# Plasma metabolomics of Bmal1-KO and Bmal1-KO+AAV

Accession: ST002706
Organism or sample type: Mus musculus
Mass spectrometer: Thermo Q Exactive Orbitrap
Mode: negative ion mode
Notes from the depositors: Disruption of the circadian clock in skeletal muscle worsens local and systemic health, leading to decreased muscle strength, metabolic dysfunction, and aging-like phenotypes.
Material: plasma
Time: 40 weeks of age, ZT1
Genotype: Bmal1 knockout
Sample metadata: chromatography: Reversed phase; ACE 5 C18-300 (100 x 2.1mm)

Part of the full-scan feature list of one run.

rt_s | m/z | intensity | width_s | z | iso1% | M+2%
87 | 89.002 | 1.3e5 | 7 | - | - | -
87 | 88.938 | 1.1e5 | 3 | - | - | -
87 | 140.035 | 1.2e5 | 4 | - | - | -
87 | 145.025 | 6.0e5 | 4 | - | - | -
88 | 89.111 | 1.7e5 | 3 | - | - | -
88 | 88.936 | 1.5e5 | 4 | - | - | -
88 | 299.028 | 1.1e5 | 4 | - | - | -
88 | 293.054 | 8.9e5 | 4 | 1 | 10 | 30
88 | 162.839 | 2.1e5 | 5 | - | - | -
89 | 161.020 | 8.8e5 | 8 | - | - | -
89 | 160.842 | 2.2e5 | 5 | - | - | -
89 | 351.103 | 1.5e5 | 3 | - | - | -
89 | 249.054 | 1.4e5 | 4 | - | - | -
89 | 125.035 | 4.6e5 | 4 | 1 | 8 | -
89 | 165.023 | 1.2e5 | 3 | - | - | -
89 | 117.030 | 1.1e5 | 8 | - | - | -
89 | 189.040 | 1.6e5 | 4 | - | - | -
89 | 99.056 | 1.2e5 | 4 | - | - | -
89 | 220.976 | 6.4e5 | 3 | 1 | 8 | 5
89 | 133.014 | 6.1e5 | 3 | 1 | 5 | -
89 | 228.999 | 4.1e5 | 4 | 1 | 6 | 38
89 | 365.071 | 1.9e5 | 3 | - | - | -
89 | 251.064 | 1.9e5 | 4 | - | - | -
89 | 163.061 | 1.8e5 | 3 | - | - | -
89 | 343.090 | 1.2e5 | 3 | - | - | -
89 | 217.029 | 8.1e5 | 3 | 1 | 5 | -
89 | 239.028 | 6.0e5 | 4 | 1 | 10 | -
89 | 160.025 | 4.5e5 | 3 | - | - | -
89 | 169.025 | 4.0e5 | 4 | 1 | 4 | -
89 | 225.061 | 3.2e5 | 27 | - | - | -
89 | 372.023 | 1.3e5 | 3 | - | - | -
90 | 322.027 | 1.2e5 | 4 | - | - | -
90 | 217.083 | 1.1e5 | 2 | - | - | -
90 | 179.008 | 1.1e5 | 3 | - | - | -
90 | 342.073 | 1.7e5 | 2 | - | - | -
90 | 157.025 | 5.5e5 | 3 | 1 | 7 | -
90 | 328.107 | 5.0e5 | 3 | 1 | 15 | -
90 | 206.002 | 4.4e5 | 3 | - | - | -
90 | 278.124 | 4.3e5 | 3 | 1 | 14 | -
90 | 351.057 | 2.6e5 | 4 | 1 | 17 | -
90 | 261.060 | 1.9e5 | 4 | - | - | -
90 | 232.005 | 1.7e5 | 4 | - | - | -
90 | 417.126 | 1.6e5 | 2 | - | - | -
90 | 112.017 | 1.5e5 | 3 | - | - | -
90 | 71.013 | 1.5e5 | 13 | - | - | -
90 | 169.017 | 1.3e5 | 3 | - | - | -
90 | 308.073 | 1.3e5 | 2 | - | - | -
90 | 220.939 | 1.7e5 | 6 | - | - | -
90 | 276.031 | 1.4e5 | 3 | 1 | 12 | -
90 | 173.020 | 1.4e5 | 2 | - | - | -
90 | 240.099 | 1.2e5 | 4 | - | - | -
90 | 117.019 | 2.9e5 | 4 | - | - | -
90 | 254.114 | 2.2e5 | 3 | - | - | -
90 | 134.054 | 1.2e5 | 3 | - | - | -
91 | 319.077 | 5.5e5 | 3 | 1 | 12 | 6
91 | 203.067 | 2.8e5 | 7 | 1 | 11 | -
91 | 207.999 | 1.6e5 | 3 | - | - | -
91 | 156.041 | 1.5e5 | 3 | - | - | -
91 | 115.004 | 1.7e5 | 4 | - | - | -
91 | 284.018 | 1.4e5 | 3 | - | - | -
91 | 278.001 | 1.3e5 | 4 | - | - | -
91 | 328.044 | 2.0e5 | 4 | - | - | -
91 | 359.070 | 1.1e5 | 3 | - | - | -
92 | 419.141 | 4.5e5 | 3 | 1 | 22 | -
92 | 287.086 | 1.4e5 | 3 | - | - | -
92 | 204.087 | 2.6e5 | 4 | 1 | 11 | -
92 | 349.136 | 1.3e5 | 3 | 1 | 16 | -
93 | 181.995 | 3.9e5 | 4 | - | - | -
93 | 218.982 | 2.2e5 | 24 | - | - | -
93 | 347.121 | 2.2e5 | 4 | 1 | 14 | -
93 | 285.070 | 5.0e5 | 5 | 1 | 12 | -
93 | 369.102 | 1.4e5 | 4 | - | - | -
94 | 129.067 | 5.0e5 | 5 | - | - | -
94 | 101.072 | 2.4e5 | 5 | - | - | -
94 | 231.015 | 2.8e5 | 5 | - | - | -
94 | 245.041 | 1.1e5 | 5 | 1 | 11 | -
94 | 241.044 | 5.1e5 | 4 | 1 | 8 | -
95 | 417.126 | 6.6e5 | 3 | 1 | 16 | -
95 | 333.057 | 1.1e5 | 3 | 1 | 17 | -
95 | 355.075 | 5.9e5 | 4 | 1 | 15 | -
95 | 487.131 | 1.6e5 | 2 | 1 | 21 | -
95 | 439.108 | 1.5e5 | 3 | - | - | -
95 | 311.049 | 7.7e5 | 3 | - | - | -
95 | 153.030 | 7.2e5 | 3 | - | - | -
95 | 227.103 | 7.4e5 | 4 | 1 | 14 | -
95 | 301.020 | 2.6e5 | 4 | - | - | -
96 | 223.075 | 2.0e5 | 3 | 1 | 12 | -
97 | 316.114 | 1.6e5 | 4 | 1 | 15 | -
98 | 206.049 | 2.3e5 | 4 | - | - | -
98 | 259.043 | 1.7e5 | 3 | 1 | 7 | -
99 | 129.019 | 9.1e5 | 3 | 1 | 5 | -
99 | 169.012 | 1.8e5 | 3 | 1 | 7 | -
99 | 215.017 | 1.8e5 | 3 | 1 | 7 | -
99 | 206.972 | 1.7e5 | 4 | - | - | -
99 | 160.842 | 2.8e5 | 4 | - | - | -
99 | 162.839 | 2.6e5 | 4 | - | - | -
100 | 112.016 | 5.1e5 | 4 | - | - | -
100 | 135.012 | 3.5e5 | 3 | 1 | 5 | 6
100 | 111.009 | 2.2e5 | 4 | - | - | -
100 | 254.114 | 1.4e5 | 4 | 1 | 15 | -
100 | 183.041 | 5.7e5 | 7 | 1 | 9 | 2
100 | 249.013 | 2.3e5 | 6 | 1 | 9 | -
101 | 91.028 | 1.2e5 | 4 | - | - | -
101 | 227.031 | 5.4e5 | 7 | 1 | 9 | -
101 | 166.014 | 3.4e5 | 5 | 1 | 9 | -
101 | 122.025 | 1.6e5 | 5 | 1 | 6 | 8
101 | 251.077 | 1.6e5 | 4 | 1 | 10 | -
102 | 119.035 | 4.2e5 | 4 | 1 | 6 | -
102 | 217.083 | 2.4e5 | 3 | 1 | 10 | -
103 | 212.065 | 2.3e5 | 3 | - | - | -
103 | 102.056 | 1.5e5 | 3 | - | - | -
103 | 156.030 | 1.3e5 | 4 | - | - | -
103 | 258.059 | 1.1e5 | 4 | - | - | -
104 | 241.044 | 5.9e5 | 4 | - | - | -
104 | 238.048 | 5.8e5 | 4 | 1 | 10 | 31
104 | 292.104 | 5.0e5 | 4 | 1 | 15 | 3
104 | 278.054 | 4.8e5 | 3 | - | - | -
104 | 332.111 | 3.7e5 | 3 | 1 | 15 | -
104 | 248.077 | 2.9e5 | 3 | 1 | 10 | -
104 | 285.070 | 2.4e5 | 4 | 1 | 11 | -
104 | 231.015 | 1.5e5 | 4 | - | - | -
104 | 202.072 | 6.3e5 | 3 | 1 | 10 | -
104 | 90.027 | 5.1e5 | 14 | - | - | -
104 | 280.051 | 1.7e5 | 3 | - | - | -
104 | 196.072 | 1.1e5 | 3 | - | - | -
105 | 127.051 | 2.1e5 | 3 | - | - | -
105 | 187.109 | 3.5e5 | 3 | 1 | 10 | -
105 | 173.986 | 9.4e5 | 3 | 1 | 6 | 4
105 | 197.006 | 2.2e5 | 4 | 1 | 9 | -
106 | 346.055 | 3.4e5 | 4 | 1 | 12 | -
106 | 102.956 | 1.9e5 | 29 | - | - | -
106 | 158.046 | 2.1e5 | 4 | 1 | 6 | -
106 | 310.096 | 2.0e5 | 4 | - | - | -
106 | 241.033 | 1.4e5 | 4 | - | - | -
107 | 203.997 | 8.9e5 | 3 | 1 | 6 | 4
108 | 243.048 | 2.0e5 | 3 | 1 | 7 | -
108 | 259.057 | 8.5e5 | 9 | - | - | -
108 | 199.022 | 1.9e5 | 4 | 1 | 8 | -
108 | 281.039 | 1.5e5 | 9 | 1 | 10 | -
108 | 270.059 | 2.5e5 | 3 | 1 | 10 | -
109 | 296.098 | 2.4e5 | 5 | 1 | 13 | 2
109 | 255.060 | 6.5e5 | 3 | 1 | 9 | 2
109 | 173.994 | 2.8e5 | 4 | 1 | 5 | 29
109 | 185.056 | 1.6e5 | 5 | - | - | -
109 | 115.004 | 1.7e5 | 4 | - | - | -
110 | 252.010 | 1.4e5 | 4 | - | - | -
110 | 229.045 | 2.0e5 | 5 | 1 | 12 | -
110 | 256.130 | 1.5e5 | 4 | 1 | 13 | -
110 | 189.040 | 1.4e5 | 4 | 1 | 9 | -
110 | 157.025 | 1.3e5 | 5 | - | - | -
110 | 228.049 | 7.2e5 | 6 | - | - | -
110 | 201.013 | 1.1e5 | 4 | - | - | -
111 | 272.125 | 1.3e5 | 5 | 1 | 13 | -
111 | 213.051 | 2.5e5 | 4 | 1 | 9 | -
111 | 428.083 | 1.5e5 | 5 | 1 | 22 | -
111 | 158.978 | 2.5e5 | 24 | 1 | 14 | 14
111 | 290.088 | 1.2e5 | 6 | - | - | -
112 | 231.062 | 4.9e5 | 5 | - | - | -
112 | 146.938 | 2.4e5 | 23 | - | - | -
113 | 171.027 | 3.6e5 | 3 | 1 | 7 | -
113 | 350.109 | 1.3e5 | 4 | 1 | 13 | -
113 | 174.956 | 7.7e5 | 23 | 1 | 4 | -
113 | 190.928 | 2.3e5 | 23 | - | - | -
113 | 272.075 | 1.5e5 | 3 | 1 | 10 | -
113 | 180.973 | 1.5e5 | 21 | - | - | -
113 | 224.999 | 1.2e5 | 5 | 1 | 8 | -
114 | 174.002 | 1.1e5 | 4 | - | - | -
114 | 178.977 | 2.7e5 | 23 | - | - | -
114 | 269.039 | 2.2e5 | 7 | 1 | 9 | -
114 | 362.120 | 1.1e5 | 6 | 1 | 17 | -
115 | 240.049 | 3.7e5 | 3 | 1 | 9 | -
115 | 198.936 | 1.1e5 | 21 | - | - | -
115 | 308.098 | 1.2e5 | 2 | 1 | 15 | -
115 | 185.994 | 3.6e5 | 2 | 1 | 5 | 32
115 | 264.009 | 1.3e5 | 3 | - | - | -
116 | 279.059 | 7.0e5 | 2 | 1 | 13 | -
116 | 138.019 | 2.9e5 | 3 | - | - | -
116 | 206.996 | 2.8e5 | 3 | - | - | -
116 | 160.842 | 2.7e5 | 2 | - | - | -
116 | 162.839 | 2.4e5 | 2 | - | - | -
116 | 253.907 | 1.1e5 | 1 | - | - | -
116 | 165.005 | 3.6e5 | 2 | - | - | -
116 | 257.993 | 1.4e5 | 3 | - | - | -
116 | 147.030 | 5.1e5 | 3 | 1 | 7 | -
116 | 220.028 | 2.4e5 | 2 | - | - | -
116 | 153.030 | 1.8e5 | 3 | - | - | -
116 | 129.033 | 1.2e5 | 3 | - | - | -
116 | 257.077 | 3.7e5 | 2 | 1 | 10 | -
117 | 253.093 | 9.1e5 | 3 | 1 | 10 | -
117 | 296.063 | 5.1e5 | 3 | 1 | 10 | -
117 | 508.055 | 1.5e5 | 2 | 1 | 23 | -
117 | 286.969 | 1.3e5 | 6 | - | - | -
118 | 167.245 | 2.6e5 | 1 | - | - | -
118 | 166.793 | 2.4e5 | 1 | - | - | -
118 | 369.079 | 2.3e5 | 5 | - | - | -
118 | 264.988 | 5.4e5 | 4 | - | - | -
118 | 547.041 | 4.4e5 | 4 | - | - | -
118 | 90.027 | 3.1e5 | 2 | - | - | -
118 | 166.013 | 5.3e5 | 4 | - | - | -
118 | 124.015 | 5.2e5 | 4 | 1 | 3 | -
